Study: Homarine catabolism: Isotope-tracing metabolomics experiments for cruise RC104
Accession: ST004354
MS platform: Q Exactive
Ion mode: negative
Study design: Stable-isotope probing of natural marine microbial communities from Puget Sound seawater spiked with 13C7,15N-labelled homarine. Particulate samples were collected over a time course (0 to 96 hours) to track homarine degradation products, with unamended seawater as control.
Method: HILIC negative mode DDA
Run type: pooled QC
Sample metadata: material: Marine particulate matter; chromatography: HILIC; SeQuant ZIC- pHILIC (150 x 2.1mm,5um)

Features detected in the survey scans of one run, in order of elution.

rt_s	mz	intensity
143	208.110	9.1e4
143	314.084	8.6e4
143	169.086	8.2e4
143	171.065	7.6e4
143	187.060	6.7e4
143	61.017	6.6e4
143	231.134	6.0e4
143	195.067	5.9e4
143	207.102	5.7e4
143	203.055	5.6e4
143	151.039	5.0e4
143	183.065	4.8e4
143	215.099	4.7e4
143	83.049	4.6e4
143	179.070	4.3e4
143	93.018	4.2e4
143	97.064	4.1e4
143	201.076	3.9e4
143	231.087	3.9e4
143	135.080	3.9e4
143	177.018	3.6e4
143	341.196	3.6e4
143	127.039	3.4e4
143	313.165	3.3e4
143	127.075	3.3e4
143	227.056	3.2e4
143	158.081	3.1e4
143	167.070	3.1e4
143	311.150	3.0e4
143	145.086	3.0e4
143	391.161	3.0e4
143	199.097	3.0e4
143	187.097	3.0e4
143	272.161	2.9e4
143	179.034	2.9e4
143	397.186	2.8e4
143	241.108	2.7e4
143	203.092	2.7e4
143	188.092	2.5e4
143	399.202	2.4e4
143	173.045	2.4e4
143	223.097	2.2e4
143	275.114	2.1e4
143	111.080	1.9e4
143	123.044	1.7e4
143	99.044	1.7e4
143	417.227	1.7e4
143	229.071	1.4e4
143	297.134	1.4e4
143	273.098	1.2e4
143	95.049	1.2e4
145	180.071	7.7e4
145	357.061	7.6e4
145	92.024	7.6e4
145	361.150	5.2e4
145	124.050	2.7e4
145	187.108	1.8e4
145	143.034	1.5e4
145	393.176	1.3e4
146	145.051	7.0e4
146	98.023	3.4e4
146	147.066	2.8e4
146	113.034	1.6e4
146	76.987	1.3e4
148	186.113	8.7e4
148	90.970	8.3e4
148	61.115	1.9e4
148	61.025	1.5e4
149	98.954	6.4e4
149	189.076	2.2e4
149	164.899	1.4e4
149	91.039	1.4e4
150	246.929	2.8e4
150	94.912	1.7e4
150	189.017	1.5e4
150	114.935	1.3e4
151	141.000	7.4e4
151	117.054	2.8e4
151	118.941	1.9e4
151	95.984	1.8e4
151	99.924	1.8e4
153	140.964	3.4e4
153	76.990	1.7e4
153	156.995	1.6e4
154	212.132	3.4e4
155	61.017	7.9e4
155	74.992	6.6e4
155	211.279	4.2e4
155	215.993	2.1e4
157	61.036	3.8e4
157	180.957	3.3e4
157	162.902	1.7e4
157	102.063	1.3e4
158	334.896	3.3e4
158	61.036	1.5e4
158	144.056	1.4e4
159	212.025	1.7e4
160	61.115	4.3e4
160	125.899	2.7e4
160	272.018	1.8e4
